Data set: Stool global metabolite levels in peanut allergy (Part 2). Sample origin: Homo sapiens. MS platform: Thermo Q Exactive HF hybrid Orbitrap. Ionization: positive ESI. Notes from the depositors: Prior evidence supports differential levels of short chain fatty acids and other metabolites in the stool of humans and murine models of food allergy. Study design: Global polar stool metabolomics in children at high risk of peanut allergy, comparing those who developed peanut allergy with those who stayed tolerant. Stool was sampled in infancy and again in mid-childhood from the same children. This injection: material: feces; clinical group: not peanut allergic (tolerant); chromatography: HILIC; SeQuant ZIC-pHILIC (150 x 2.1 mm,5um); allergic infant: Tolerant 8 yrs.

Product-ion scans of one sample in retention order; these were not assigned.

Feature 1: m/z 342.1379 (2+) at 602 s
#mz, height
69.0343, 1801
85.0291, 3345
97.0290, 3208
111.0444, 1842
127.0393, 3638
145.0496, 3418
223.0594, 1653
241.0704, 1466
253.0704, 2120
271.0809, 5337
289.0917, 10000
307.1024, 7402
325.1119, 1741
342.1349, 2944

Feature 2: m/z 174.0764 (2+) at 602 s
#mz, height
55.0551, 982
82.0659, 2820
114.0553, 1110
128.0708, 10000
174.0760, 3806

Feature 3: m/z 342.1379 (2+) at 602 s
#mz, height
69.0343, 2544
81.0342, 1765
85.0291, 2998
97.0289, 3613
111.0446, 1859
127.0391, 3796
145.0498, 4065
223.0599, 1979
253.0710, 1775
271.0812, 5000
289.0916, 10000
307.1024, 7437
325.1130, 1552
342.1350, 2494

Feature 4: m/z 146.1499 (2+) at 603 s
#mz, height
60.0816, 5771
87.0447, 10000

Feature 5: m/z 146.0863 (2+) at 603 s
#mz, height
60.0816, 6047
87.0447, 10000

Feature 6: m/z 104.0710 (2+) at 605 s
#mz, height
58.0660, 10000
104.0713, 419

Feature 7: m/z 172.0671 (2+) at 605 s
#mz, height
60.0574, 3760
77.0281, 10000
78.0372, 2749
107.0660, 1978
154.0432, 1830
172.0684, 3345

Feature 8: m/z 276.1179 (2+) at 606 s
#mz, height
70.0658, 460
114.0665, 10000
192.0767, 2393
210.0874, 4651
222.0874, 1146
240.0980, 3423
258.1080, 3020
276.1189, 8350

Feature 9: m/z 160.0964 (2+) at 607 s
#mz, height
55.0551, 8146
59.0500, 2146
60.0816, 9526
83.0498, 2464
101.0602, 10000

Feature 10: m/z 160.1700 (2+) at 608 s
#mz, height
55.0551, 7397
59.0500, 1702
60.0816, 9296
83.0498, 1926
101.0602, 10000

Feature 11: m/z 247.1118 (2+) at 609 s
#mz, height
71.0611, 211
72.0816, 207
84.0449, 143
87.0559, 170
90.0556, 542
91.0589, 222
124.0869, 172
132.0769, 560
133.0812, 334
183.1132, 140
186.0867, 170
187.0905, 479
229.0985, 317
247.1114, 10000

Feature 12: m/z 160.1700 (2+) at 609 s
#mz, height
55.0551, 7242
59.0500, 1565
60.0816, 9192
83.0499, 1957
101.0602, 10000

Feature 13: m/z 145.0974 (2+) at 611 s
#mz, height
56.0503, 4082
82.0659, 572
100.0762, 10000
128.0708, 467
145.0972, 6143

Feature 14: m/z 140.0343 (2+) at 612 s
#mz, height
112.0397, 7173
140.0342, 10000

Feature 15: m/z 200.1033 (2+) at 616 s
#mz, height
56.0502, 94
81.0453, 392
82.0533, 1438
83.0610, 1257
95.0609, 768
110.0717, 299
126.0794, 275
127.0867, 246
139.0868, 664
154.0858, 465
154.0979, 2133
156.1133, 970
182.0812, 219
200.1031, 10000

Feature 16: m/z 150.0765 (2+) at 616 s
#mz, height
56.0504, 2097
58.0660, 1871
60.0452, 878
72.0452, 2646
74.0609, 1448
86.0607, 4771
104.0711, 10000
114.0553, 771
132.0656, 5479
133.0323, 531
150.0762, 6729

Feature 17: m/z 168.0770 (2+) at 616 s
#mz, height
95.0609, 9971
124.0871, 924
168.0769, 10000

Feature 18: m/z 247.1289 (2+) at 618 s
#mz, height
55.0551, 1239
56.0503, 891
72.0816, 10000
84.0451, 5012
84.0815, 936
90.0554, 1403
91.0588, 760
118.0866, 2585
132.0770, 2049
133.0811, 1379
148.0605, 2510
183.1129, 7810
187.0909, 1358
229.1194, 7552

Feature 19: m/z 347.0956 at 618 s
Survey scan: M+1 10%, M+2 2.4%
#mz, height
84.0815, 659
129.1025, 414
201.0376, 114
329.0821, 154
347.0949, 10000

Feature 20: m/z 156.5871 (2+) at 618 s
#mz, height
72.0455, 585
96.0686, 2103
97.0765, 651
109.0765, 4595
112.5555, 1257
121.0685, 1398
124.0871, 1326
126.1031, 1671
148.0739, 718
153.0658, 1157
170.0925, 3970
197.1395, 757
212.1029, 770
241.1294, 10000

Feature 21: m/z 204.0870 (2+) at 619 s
#mz, height
56.0504, 623
57.0343, 573
84.0451, 6045
84.0815, 1171
85.0847, 1262
102.0555, 1586
114.0670, 749
129.1024, 702
130.0501, 10000
130.1062, 1035
148.0605, 4314
158.0813, 1622
186.0743, 1342
204.0841, 1772

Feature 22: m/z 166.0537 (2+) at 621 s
#mz, height
56.0504, 3118
74.0244, 10000
75.0272, 2401
102.0555, 1310
120.0810, 2345
149.0265, 2083
166.0530, 2686

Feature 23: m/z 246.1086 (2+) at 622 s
#mz, height
71.0611, 205
72.0816, 118
84.0813, 182
87.0559, 221
90.0555, 660
126.0662, 110
129.1021, 169
132.0767, 912
140.0818, 190
147.1125, 243
184.0720, 100
186.0873, 601
228.0978, 295
246.1085, 10000

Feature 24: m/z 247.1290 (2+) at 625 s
#mz, height
55.0551, 1489
56.0503, 652
72.0816, 10000
84.0450, 3774
84.0814, 1416
102.0555, 621
118.0866, 2328
124.0869, 493
140.1072, 527
148.0605, 3809
183.1128, 6187
201.1239, 431
211.1083, 553
229.1188, 6338

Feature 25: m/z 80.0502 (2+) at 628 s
#mz, height
53.0395, 161
80.0502, 10000

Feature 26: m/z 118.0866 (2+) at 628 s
#mz, height
72.0816, 10000
87.0448, 2390
100.0764, 1060
118.0865, 2423

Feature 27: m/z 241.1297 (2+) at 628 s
#mz, height
68.0503, 380
70.0657, 266
95.0610, 553
96.0688, 1323
97.0766, 404
109.0765, 2600
124.0871, 313
126.1028, 697
153.0661, 585
168.1136, 323
170.0925, 1608
197.1396, 575
224.1035, 542
241.1298, 10000

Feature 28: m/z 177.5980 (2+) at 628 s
#mz, height
68.0504, 709
77.9397, 565
78.5806, 592
95.0613, 1643
96.0686, 3491
109.0764, 5737
114.0666, 10000
126.1036, 723
153.0669, 638
156.5869, 6787
169.0853, 2438
170.0923, 2898
177.5982, 2423
197.1405, 784

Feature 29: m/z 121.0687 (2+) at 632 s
#mz, height
95.0610, 996
96.0689, 3706
109.0765, 10000
124.0871, 1252
126.1032, 1309
153.0662, 1355
170.0925, 4150
212.1031, 544

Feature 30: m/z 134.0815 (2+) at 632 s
#mz, height
56.0504, 1490
74.0608, 10000
88.0761, 1547
134.0813, 4187

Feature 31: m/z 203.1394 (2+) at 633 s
#mz, height
56.0503, 649
70.0660, 418
84.0815, 10000
98.0968, 1741
100.0759, 663
129.1023, 2214
130.0864, 4526
140.1065, 936
143.1182, 1127
147.1130, 575
161.1285, 773
185.1288, 527
186.1125, 2607
203.1392, 9795

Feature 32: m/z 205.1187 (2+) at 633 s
#mz, height
55.0551, 1085
56.0504, 595
68.0503, 783
74.0243, 522
82.0659, 3193
88.0399, 784
100.0763, 1005
128.0709, 3684
141.1024, 4138
142.0863, 1542
170.0814, 2090
187.1079, 10000
205.1186, 826

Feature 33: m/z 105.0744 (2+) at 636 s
#mz, height
58.0377, 3059
72.8366, 3352
72.8408, 2250
75.9619, 2206
75.9674, 3047
75.9717, 2654
75.9978, 2246
77.9414, 2462
79.3085, 3467
82.8705, 2399
86.6833, 2437
87.0642, 10000
96.2223, 2394
105.0746, 9019

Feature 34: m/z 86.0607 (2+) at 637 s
#mz, height
54.1276, 1187
57.0344, 8990
69.0707, 1902
69.5103, 1402
72.4350, 1311
72.4709, 1637
75.5480, 1196
77.9412, 1241
78.8665, 1453
78.9030, 1195
78.9075, 1398
78.9406, 1735
82.4880, 1217
86.0606, 10000

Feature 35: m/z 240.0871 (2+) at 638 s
#mz, height
55.0551, 1231
84.0814, 443
101.0603, 2119
112.0397, 2715
140.0344, 10000
240.0851, 1356

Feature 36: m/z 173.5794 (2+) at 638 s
#mz, height
95.0610, 1201
96.0687, 3982
106.0292, 1233
109.0764, 308
122.0478, 908
123.0553, 1882
124.0870, 825
149.0712, 863
150.0790, 948
150.5767, 1213
151.5844, 746
173.5793, 10000
195.0765, 284
251.0900, 256

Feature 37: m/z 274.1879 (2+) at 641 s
#mz, height
60.0564, 693
70.0659, 4812
72.0815, 301
112.0869, 315
141.0658, 657
142.0700, 705
175.1191, 1676
215.1392, 536
257.1609, 1086
274.1873, 10000

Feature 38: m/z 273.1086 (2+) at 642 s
#mz, height
95.0610, 1155
96.0688, 747
141.0660, 10000
273.1063, 1610

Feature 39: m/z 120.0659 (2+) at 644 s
#mz, height
56.0503, 5220
74.0608, 10000
102.0555, 2462
120.0656, 1394

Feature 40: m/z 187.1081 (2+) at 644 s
#mz, height
55.0551, 876
74.0243, 627
82.0658, 3169
95.0608, 615
99.0920, 565
123.0917, 348
128.0708, 2374
141.0661, 589
141.1022, 3994
142.0866, 452
145.0973, 325
170.0812, 2727
187.1078, 10000

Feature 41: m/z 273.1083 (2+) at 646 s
#mz, height
95.0610, 1123
96.0688, 794
141.0659, 10000
273.1066, 1460

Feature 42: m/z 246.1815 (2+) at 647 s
#mz, height
56.0503, 651
84.0815, 10000
101.1078, 438
112.0398, 403
114.0667, 615
129.1024, 2086
147.1129, 1277
186.0878, 649
228.0986, 424
229.1548, 1854
246.1813, 5342

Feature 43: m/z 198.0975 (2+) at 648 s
#mz, height
66.6073, 1373
69.0343, 1395
77.9464, 1458
82.2321, 1439
85.0289, 10000
85.9776, 1409
86.0113, 1716
86.0177, 1700
99.0560, 1494
107.8827, 1519
121.7869, 1577
127.0392, 1866
145.0502, 7388
163.0606, 4189

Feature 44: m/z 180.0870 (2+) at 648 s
#mz, height
56.9657, 668
60.0453, 1504
72.0453, 1565
75.6023, 511
84.0451, 1252
85.0291, 2446
97.0294, 640
107.0706, 512
114.0555, 607
116.0712, 1215
134.0814, 6514
144.0657, 1270
162.0762, 4854
180.0868, 10000

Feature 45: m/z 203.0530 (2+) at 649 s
#mz, height
84.0814, 10000
130.0864, 7070
140.1072, 1249
185.0638, 1196
186.1128, 1186
203.0526, 6221

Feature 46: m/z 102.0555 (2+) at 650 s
#mz, height
56.0504, 10000
84.0452, 756
102.0553, 1465

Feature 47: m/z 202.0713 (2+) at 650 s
#mz, height
55.0187, 848
68.0503, 2072
84.0450, 2771
86.0611, 519
86.0970, 759
114.0556, 2140
120.0812, 508
142.0501, 5703
166.0496, 550
184.0605, 10000
184.0977, 695
202.0710, 781

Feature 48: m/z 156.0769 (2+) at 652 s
#mz, height
82.0532, 521
83.0610, 1735
93.0453, 1025
95.0609, 699
110.0717, 10000
156.0768, 3625

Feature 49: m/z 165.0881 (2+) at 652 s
#mz, height
88.0606, 495
89.0685, 1722
100.0561, 1023
102.0717, 657
118.0795, 10000
165.0881, 4634

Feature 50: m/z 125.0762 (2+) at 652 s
#mz, height
60.0574, 6416
78.0678, 10000
107.0659, 2817
125.0770, 851

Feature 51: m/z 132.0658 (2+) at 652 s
#mz, height
68.0502, 3943
86.0607, 10000
86.0971, 2042
90.0557, 1196
114.0919, 526
132.0656, 5840

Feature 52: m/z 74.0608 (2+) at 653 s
#mz, height
56.0504, 9331
57.0343, 4783
70.7023, 390
74.0608, 10000

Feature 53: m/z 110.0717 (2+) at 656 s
#mz, height
56.0504, 1030
81.0454, 502
82.0532, 320
83.0611, 4709
93.0453, 3225
110.0717, 10000

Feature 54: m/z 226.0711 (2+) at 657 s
#mz, height
87.0447, 2676
112.0397, 2524
140.0343, 10000
226.0699, 1803

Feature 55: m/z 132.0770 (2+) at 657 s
#mz, height
58.0660, 459
68.0503, 4294
86.0607, 10000
86.0972, 886
90.0556, 3218
132.0770, 2988

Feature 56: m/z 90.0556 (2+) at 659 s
#mz, height
72.0816, 9912
72.3913, 967
77.9454, 1024
78.7494, 1031
78.7607, 1077
78.7696, 1017
78.7853, 887
78.8483, 898
82.3083, 1024
82.3174, 1220
82.3243, 999
86.1869, 980
90.0556, 10000
96.2314, 928

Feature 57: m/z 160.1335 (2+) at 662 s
#mz, height
55.0551, 1455
60.0816, 1747
70.0659, 290
72.0814, 649
79.0546, 285
83.0498, 573
86.3631, 254
96.2260, 239
98.0604, 1472
101.0602, 1919
107.8805, 240
125.0599, 335
142.0867, 3357
160.1332, 10000

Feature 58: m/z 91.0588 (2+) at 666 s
#mz, height
58.9382, 2854
72.1907, 3367
72.1948, 3181
72.2268, 3594
75.2972, 3613
75.3084, 2932
78.6041, 3467
78.6406, 3066
78.6450, 3103
78.6652, 4043
78.6925, 3604
82.1389, 2964
86.3661, 3799
91.0591, 10000

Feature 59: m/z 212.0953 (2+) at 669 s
#mz, height
58.0660, 474
59.0500, 91
72.0816, 424
88.0762, 150
90.0920, 331
123.0112, 321
168.0686, 92
195.0764, 150
212.0951, 10000

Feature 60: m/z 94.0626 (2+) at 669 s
#mz, height
64.4119, 2112
70.6954, 1874
75.0611, 1711
75.0977, 1741
77.7979, 1830
77.8165, 1748
78.2218, 1786
78.2466, 2198
78.3579, 1714
78.3905, 1791
78.4082, 2014
85.5815, 2386
94.0621, 10000
98.5905, 2004

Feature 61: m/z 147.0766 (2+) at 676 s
#mz, height
72.8958, 432
79.3495, 434
79.3961, 441
84.0451, 10000
88.0399, 3552
101.0714, 439
123.9645, 1208
130.0500, 9058
147.0761, 1979

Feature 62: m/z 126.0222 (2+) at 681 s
#mz, height
108.0118, 4309
108.9957, 201
126.0221, 10000

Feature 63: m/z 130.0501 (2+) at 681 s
#mz, height
56.0503, 548
84.0451, 10000
130.0500, 2932

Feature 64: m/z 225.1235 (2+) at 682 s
#mz, height
56.0504, 607
67.0550, 446
84.0815, 10000
96.0450, 2695
130.0864, 7334
225.1234, 7012

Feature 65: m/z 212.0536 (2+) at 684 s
#mz, height
58.0660, 8600
59.0499, 1381
70.0658, 1013
72.0816, 7540
88.0765, 2580
90.0921, 4438
112.0399, 2236
123.0112, 5190
140.0342, 2602
168.0688, 2206
194.0441, 892
212.0550, 10000

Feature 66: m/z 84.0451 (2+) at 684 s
#mz, height
56.0504, 4226
78.0585, 175
84.0451, 10000
103.2400, 182

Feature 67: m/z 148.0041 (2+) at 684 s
#mz, height
70.0295, 637
74.0067, 969
84.0451, 3018
85.0483, 2664
88.0399, 10000
102.0554, 752
120.0117, 575
130.0499, 1030
130.0867, 472
131.0536, 2795
148.0041, 495

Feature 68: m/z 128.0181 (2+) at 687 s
#mz, height
72.5575, 203
72.5623, 186
75.4988, 252
75.6590, 200
75.6810, 204
78.8114, 195
79.0114, 240
82.0656, 657
82.5344, 233
82.5601, 224
86.3597, 221
90.3922, 187
110.0077, 4138
128.0177, 10000

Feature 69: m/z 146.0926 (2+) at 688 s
#mz, height
60.0565, 924
69.0343, 414
86.0607, 3071
87.0447, 3728
104.0710, 1047
111.0556, 376
128.0818, 776
129.0659, 320
146.0925, 10000

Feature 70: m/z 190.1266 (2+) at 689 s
#mz, height
56.0503, 446
84.0451, 5356
84.0814, 878
85.0847, 673
86.0608, 538
102.0554, 1311
130.0501, 10000
130.1061, 600
144.0657, 521
148.0605, 2208
154.0498, 1104
172.0604, 651
173.0911, 598
190.1276, 789

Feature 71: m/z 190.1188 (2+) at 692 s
#mz, height
56.0504, 724
84.0451, 5308
84.0815, 2888
85.0847, 1653
86.0606, 723
102.0555, 1465
127.0866, 1360
129.1024, 543
130.0501, 10000
130.1063, 1208
148.0605, 2195
154.0500, 1636
172.0603, 709
173.0918, 2756

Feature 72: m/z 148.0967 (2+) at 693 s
#mz, height
56.0503, 1016
71.0500, 461
84.0450, 10000
85.0482, 3015
88.0398, 1035
102.0554, 3013
130.0500, 3027
130.0864, 564
131.0536, 3193
148.0970, 1843

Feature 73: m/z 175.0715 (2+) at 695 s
#mz, height
56.0503, 1277
68.0502, 611
70.0659, 2720
83.0611, 1896
84.0451, 4333
111.0556, 1215
115.0869, 4119
116.0708, 749
129.0660, 2312
130.0500, 2117
157.0609, 4453
157.0970, 860
158.0812, 2260
175.0715, 10000

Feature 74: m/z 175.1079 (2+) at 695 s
#mz, height
56.0504, 3069
68.0502, 1725
70.0659, 6644
83.0611, 4190
84.0451, 9373
111.0557, 2792
115.0869, 8979
116.0708, 1862
129.0661, 4708
130.0501, 4431
157.0609, 10000
157.0969, 1716
158.0813, 5131
175.1069, 2489

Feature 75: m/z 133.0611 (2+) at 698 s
#mz, height
72.0566, 505
74.0244, 10000
74.0608, 454
76.1103, 609
77.9429, 453
79.4337, 425
79.4553, 580
83.0255, 422
86.7886, 456
87.0559, 4673
88.0399, 1389
99.9846, 458
116.0346, 1313
133.0608, 1637

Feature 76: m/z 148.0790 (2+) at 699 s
#mz, height
56.0503, 863
84.0451, 10000
102.0555, 3015
130.0501, 2969

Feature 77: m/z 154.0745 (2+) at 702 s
#mz, height
60.0575, 1005
89.0555, 10000
107.0659, 3198
113.0003, 983
136.0638, 3591
154.0743, 1493

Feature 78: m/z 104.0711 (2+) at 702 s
#mz, height
58.0661, 551
69.0343, 2803
86.0606, 2333
87.0448, 10000
104.0712, 902

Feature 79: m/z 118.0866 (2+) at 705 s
#mz, height
55.0551, 5806
56.0504, 3870
59.0500, 1395
72.0816, 5620
82.0658, 548
83.0499, 1725
100.0763, 3337
101.0602, 10000
118.0867, 2632

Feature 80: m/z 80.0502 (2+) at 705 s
#mz, height
53.0395, 157
80.0503, 10000

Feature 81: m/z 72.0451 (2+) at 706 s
#mz, height
54.1279, 2427
55.0552, 4539
64.4167, 3157
69.9938, 2856
72.0452, 10000
75.8227, 2642
75.8721, 3192
75.9301, 2840
77.9450, 2550
79.1828, 2654
79.2661, 3246
82.7889, 2749
82.9620, 2489
86.3661, 2863

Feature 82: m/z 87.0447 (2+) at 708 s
#mz, height
60.8859, 159
69.3028, 170
69.3212, 146
70.0376, 689
72.2189, 190
75.2450, 210
78.5736, 179
78.5785, 153
78.6416, 164
78.6459, 158
82.1785, 195
87.0447, 10000
96.2230, 191
98.9957, 168

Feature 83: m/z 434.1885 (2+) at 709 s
#mz, height
70.0659, 300
72.0816, 675
74.0065, 260
84.0816, 322
99.0558, 155
112.0397, 190
127.0867, 479
169.0973, 659
201.0690, 334
306.1305, 187
323.1567, 469
392.1779, 222
416.1775, 302
434.1888, 10000

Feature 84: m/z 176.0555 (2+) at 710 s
#mz, height
70.0296, 1057
71.0499, 687
74.0245, 2932
88.0400, 6167
116.0346, 2369
130.0501, 1530
130.0975, 818
134.0450, 10000
158.0449, 2019

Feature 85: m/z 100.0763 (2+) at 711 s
#mz, height
56.0504, 10000
57.0345, 504
72.0816, 1290
82.0657, 463
100.0763, 5996

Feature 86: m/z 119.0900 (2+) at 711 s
#mz, height
55.0550, 1388
56.0504, 1667
56.0585, 4175
57.0538, 2205
59.0501, 720
60.0536, 716
73.0850, 762
84.0532, 1632
101.0604, 745
101.0795, 3374
102.0635, 10000
119.0902, 1646

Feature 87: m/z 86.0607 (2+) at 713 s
#mz, height
68.0503, 618
69.0343, 10000
86.0607, 5239

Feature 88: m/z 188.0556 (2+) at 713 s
#mz, height
68.0503, 2505
84.0450, 2173
96.0448, 532
114.0553, 3093
142.0500, 10000
170.0446, 693

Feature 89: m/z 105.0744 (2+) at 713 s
#mz, height
70.0376, 2590
87.0447, 934
87.0639, 2466
88.0480, 10000
105.0745, 688

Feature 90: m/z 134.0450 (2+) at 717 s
#mz, height
70.0296, 500
74.0245, 10000
88.0399, 6997
116.0345, 1188
134.0448, 1017

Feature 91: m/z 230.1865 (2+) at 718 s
#mz, height
72.0452, 444
72.0815, 240
100.0763, 5938
114.0915, 478
213.1601, 368
230.1865, 10000
